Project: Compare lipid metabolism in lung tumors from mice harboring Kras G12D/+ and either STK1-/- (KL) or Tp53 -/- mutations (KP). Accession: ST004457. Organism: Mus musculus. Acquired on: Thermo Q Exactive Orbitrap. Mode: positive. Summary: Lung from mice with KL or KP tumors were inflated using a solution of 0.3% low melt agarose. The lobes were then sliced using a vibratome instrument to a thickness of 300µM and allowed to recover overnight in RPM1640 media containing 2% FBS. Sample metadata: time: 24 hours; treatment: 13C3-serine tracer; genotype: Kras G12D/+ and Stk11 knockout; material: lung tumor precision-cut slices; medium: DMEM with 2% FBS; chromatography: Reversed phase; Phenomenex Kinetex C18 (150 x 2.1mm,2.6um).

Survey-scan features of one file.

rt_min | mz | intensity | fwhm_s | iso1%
14.40 | 1552.368 | 7.8e5 | 9 | -
14.40 | 854.760 | 6.5e5 | 26 | 73
14.41 | 593.491 | 2.1e6 | 6 | 33
14.41 | 1225.139 | 1.7e6 | 5 | 95
14.41 | 945.757 | 8.6e5 | 21 | -
14.41 | 824.698 | 8.6e5 | 8 | 54
14.41 | 952.762 | 5.9e5 | 5 | -
14.42 | 606.619 | 4.2e6 | 7 | 43
14.42 | 957.861 | 6.1e5 | 24 | -
14.43 | 876.648 | 2.5e6 | 7 | 60
14.43 | 660.593 | 8.9e5 | 12 | -
14.43 | 1551.364 | 7.1e5 | 7 | -
14.43 | 993.732 | 5.8e5 | 19 | -
14.43 | 937.842 | 2.4e6 | 19 | -
14.44 | 978.760 | 1.7e6 | 21 | 40
14.44 | 1529.377 | 8.1e5 | 13 | 99
14.45 | 887.826 | 1.6e6 | 37 | -
14.45 | 878.701 | 1.1e6 | 10 | 71
14.45 | 822.675 | 6.9e5 | 3 | 79
14.45 | 826.713 | 5.8e5 | 7 | -
14.47 | 988.927 | 6.1e5 | 19 | -
14.48 | 959.883 | 3.1e6 | 53 | -
14.48 | 944.753 | 1.2e6 | 27 | -
14.48 | 897.731 | 8.4e5 | 18 | -
14.48 | 836.543 | 7.0e5 | 50 | -
14.48 | 1274.255 | 5.9e5 | 4 | -
14.49 | 675.532 | 8.5e5 | 6 | -
14.49 | 1006.873 | 7.0e5 | 24 | -
14.49 | 832.775 | 6.1e5 | 26 | -
14.50 | 886.823 | 2.1e6 | 44 | -
14.50 | 1508.392 | 8.6e5 | 5 | -
14.50 | 696.626 | 7.6e5 | 7 | 43
14.50 | 776.639 | 7.3e5 | 9 | 62
14.50 | 656.634 | 5.0e6 | 6 | 55
14.50 | 907.794 | 2.5e6 | 26 | -
14.50 | 608.624 | 2.5e6 | 7 | 46
14.50 | 646.611 | 1.7e6 | 6 | -
14.51 | 839.698 | 4.5e6 | 7 | 70
14.51 | 936.838 | 2.5e6 | 31 | -
14.51 | 956.855 | 1.9e6 | 31 | -
14.51 | 1005.868 | 1.8e6 | 27 | -
14.51 | 623.561 | 1.7e6 | 7 | -
14.51 | 647.614 | 1.3e6 | 5 | -
14.51 | 954.760 | 1.2e6 | 16 | -
14.51 | 692.610 | 8.5e5 | 6 | -
14.52 | 607.556 | 2.5e6 | 6 | -
14.52 | 986.760 | 8.3e5 | 11 | -
14.52 | 1506.385 | 5.9e5 | 5 | -
14.53 | 645.543 | 3.5e6 | 6 | 41
14.53 | 848.291 | 1.1e6 | 4 | -
14.53 | 658.641 | 1.1e6 | 7 | -
14.53 | 1507.388 | 1.0e6 | 7 | -
14.53 | 695.559 | 8.5e5 | 6 | -
14.54 | 657.572 | 9.2e5 | 5 | -
14.54 | 624.565 | 8.3e5 | 5 | -
14.55 | 690.603 | 6.3e6 | 8 | 49
14.55 | 947.880 | 3.5e6 | 24 | 70
14.55 | 1004.864 | 2.2e6 | 31 | -
14.55 | 600.507 | 1.4e6 | 26 | -
14.55 | 842.706 | 1.3e6 | 5 | -
14.55 | 720.665 | 1.1e6 | 22 | 61
14.55 | 908.804 | 1.1e6 | 9 | -
14.55 | 941.811 | 8.8e5 | 16 | -
14.56 | 852.648 | 5.9e6 | 7 | 66
14.56 | 881.757 | 4.2e6 | 35 | -
14.56 | 919.716 | 3.1e6 | 16 | -
14.56 | 846.293 | 1.9e6 | 5 | 71
14.56 | 861.731 | 1.8e6 | 19 | 77
14.56 | 942.739 | 1.1e6 | 47 | 64
14.56 | 921.758 | 7.1e5 | 16 | -
14.57 | 906.791 | 4.2e6 | 25 | -
14.57 | 839.554 | 6.4e5 | 3 | -
14.57 | 849.292 | 6.3e5 | 4 | -
14.57 | 531.462 | 6.1e5 | 32 | -
14.57 | 851.697 | 5.9e5 | 13 | -
14.57 | 985.753 | 5.7e5 | 26 | -
14.57 | 603.533 | 3.9e6 | 8 | 49
14.57 | 599.503 | 3.3e6 | 24 | -
14.57 | 931.773 | 1.5e6 | 31 | 65
14.57 | 955.770 | 5.7e5 | 12 | -
14.58 | 958.880 | 4.5e6 | 54 | -
14.58 | 858.782 | 4.2e6 | 22 | -
14.58 | 944.710 | 1.5e6 | 10 | -
14.58 | 844.735 | 1.4e6 | 9 | -
14.58 | 1498.411 | 1.0e6 | 15 | 135
14.59 | 523.508 | 3.2e6 | 8 | 44
14.59 | 653.548 | 3.1e6 | 7 | -
14.59 | 845.738 | 1.8e6 | 10 | 48
14.59 | 613.555 | 1.4e6 | 8 | -
14.59 | 1501.410 | 1.4e6 | 16 | 77
14.59 | 733.538 | 6.0e5 | 6 | -
14.60 | 672.625 | 2.0e6 | 5 | -
14.60 | 920.753 | 1.2e6 | 14 | -
14.61 | 843.731 | 2.3e6 | 9 | -
14.61 | 928.797 | 1.6e6 | 7 | 57
14.61 | 1533.404 | 1.1e6 | 6 | 73
14.61 | 1531.391 | 8.2e5 | 10 | 85
14.61 | 714.603 | 7.3e5 | 8 | -
14.62 | 828.648 | 3.4e6 | 8 | 56
14.62 | 831.722 | 2.8e6 | 9 | 21
14.62 | 674.632 | 2.5e6 | 6 | 44
14.62 | 673.629 | 1.7e6 | 6 | -
14.62 | 855.668 | 6.8e5 | 9 | -
14.63 | 716.619 | 1.5e6 | 9 | 58
14.63 | 812.798 | 1.1e6 | 23 | -
14.63 | 1503.409 | 6.7e5 | 17 | 53
14.63 | 703.575 | 6.7e5 | 34 | -
14.63 | 882.761 | 2.6e6 | 34 | -
14.63 | 945.713 | 1.0e6 | 7 | 43
14.64 | 629.550 | 3.8e6 | 7 | -
14.64 | 843.684 | 2.4e6 | 38 | -
14.64 | 962.758 | 1.3e6 | 7 | -
14.64 | 658.611 | 8.0e5 | 5 | -
14.65 | 1500.410 | 1.8e6 | 15 | -
14.65 | 940.808 | 1.4e6 | 18 | -
14.65 | 865.726 | 1.2e6 | 19 | 70
14.65 | 916.677 | 8.0e5 | 6 | 52
14.65 | 958.735 | 6.7e5 | 31 | -
14.65 | 952.744 | 6.6e5 | 11 | -
14.66 | 810.791 | 5.9e6 | 30 | -
14.66 | 677.548 | 3.6e6 | 6 | 51
14.66 | 637.555 | 8.4e5 | 7 | -
14.66 | 762.602 | 8.3e5 | 9 | -
14.66 | 1032.751 | 7.3e5 | 14 | -
14.66 | 909.716 | 6.6e5 | 5 | -
14.66 | 694.671 | 6.2e5 | 5 | -
14.67 | 852.744 | 1.4e6 | 12 | 55
14.67 | 880.825 | 1.0e6 | 8 | -
14.67 | 949.886 | 9.6e5 | 20 | -
14.67 | 827.638 | 7.3e5 | 10 | -
14.67 | 638.559 | 6.2e5 | 3 | -
14.67 | 920.771 | 5.7e5 | 8 | -
14.68 | 960.886 | 1.1e6 | 48 | -
14.68 | 963.761 | 7.3e5 | 5 | 41
14.68 | 759.613 | 7.1e5 | 10 | 65
14.69 | 793.765 | 1.0e6 | 26 | -
14.70 | 811.795 | 3.6e6 | 27 | -
14.70 | 826.634 | 1.3e6 | 8 | -
14.70 | 864.776 | 9.7e5 | 14 | -
14.70 | 1002.841 | 8.7e5 | 20 | -
14.70 | 1683.531 | 7.3e5 | 8 | -
14.70 | 1704.509 | 7.2e5 | 14 | 109
14.70 | 644.634 | 1.6e6 | 7 | -
14.70 | 551.540 | 6.6e5 | 5 | -
14.72 | 645.637 | 1.1e6 | 6 | 40
14.72 | 622.577 | 1.0e6 | 6 | -
14.72 | 959.738 | 6.8e5 | 5 | -
14.72 | 827.770 | 5.8e5 | 12 | -
14.73 | 920.713 | 2.9e6 | 15 | 58
14.73 | 1000.833 | 2.4e6 | 21 | -
14.73 | 1627.476 | 1.6e6 | 14 | -
14.73 | 1633.435 | 9.8e5 | 11 | 56
14.73 | 1681.523 | 9.2e5 | 3 | -
14.73 | 1709.465 | 7.4e5 | 9 | 84
14.73 | 934.735 | 6.9e5 | 20 | -
14.73 | 664.651 | 6.7e5 | 5 | -
14.74 | 666.603 | 2.3e6 | 16 | -
14.75 | 828.713 | 5.6e6 | 33 | -
14.75 | 934.786 | 4.6e6 | 48 | -
14.75 | 662.644 | 2.2e6 | 7 | -
14.75 | 852.766 | 1.9e6 | 27 | -
14.75 | 844.686 | 1.5e6 | 11 | -
14.75 | 928.775 | 1.4e6 | 13 | -
14.75 | 929.747 | 9.9e5 | 15 | -
14.75 | 992.755 | 9.8e5 | 10 | -
14.75 | 524.475 | 8.4e5 | 9 | -
14.75 | 880.816 | 8.2e5 | 3 | -
14.75 | 873.704 | 7.7e5 | 10 | -
14.75 | 740.619 | 6.4e5 | 8 | -
14.76 | 607.566 | 1.6e6 | 8 | 47
14.76 | 589.555 | 1.2e6 | 6 | -
14.76 | 1414.976 | 7.4e5 | 9 | 68
14.77 | 1628.479 | 1.7e6 | 15 | 68
14.77 | 1708.458 | 8.4e5 | 19 | -
14.77 | 1682.527 | 7.1e5 | 17 | -
14.77 | 836.769 | 6.2e5 | 9 | -
14.77 | 549.488 | 4.1e6 | 39 | -
14.77 | 872.702 | 2.1e6 | 13 | -
14.77 | 523.472 | 1.8e6 | 17 | -
14.77 | 1022.817 | 1.8e6 | 20 | -
14.77 | 853.769 | 1.2e6 | 14 | -
14.77 | 1632.431 | 7.6e5 | 12 | -
14.78 | 704.582 | 5.2e6 | 7 | 48
14.78 | 1008.751 | 1.2e6 | 12 | 61
14.79 | 754.598 | 9.9e5 | 8 | -
14.79 | 955.773 | 9.1e5 | 28 | 88
14.79 | 1032.895 | 8.8e5 | 30 | 87
14.80 | 930.778 | 6.4e5 | 25 | -
14.80 | 865.780 | 6.2e5 | 15 | 75
14.80 | 815.747 | 5.7e5 | 11 | -
14.82 | 903.810 | 5.4e6 | 22 | 14
14.82 | 657.582 | 2.8e6 | 7 | 42
14.82 | 846.755 | 1.9e6 | 27 | -
14.82 | 854.759 | 6.5e5 | 5 | 65
14.82 | 912.874 | 6.1e5 | 19 | -
14.82 | 964.776 | 5.6e5 | 12 | -
14.83 | 648.593 | 5.5e6 | 7 | 47
14.83 | 828.650 | 2.6e6 | 8 | 65
14.83 | 1023.821 | 1.4e6 | 24 | -
14.83 | 704.634 | 1.0e6 | 5 | -
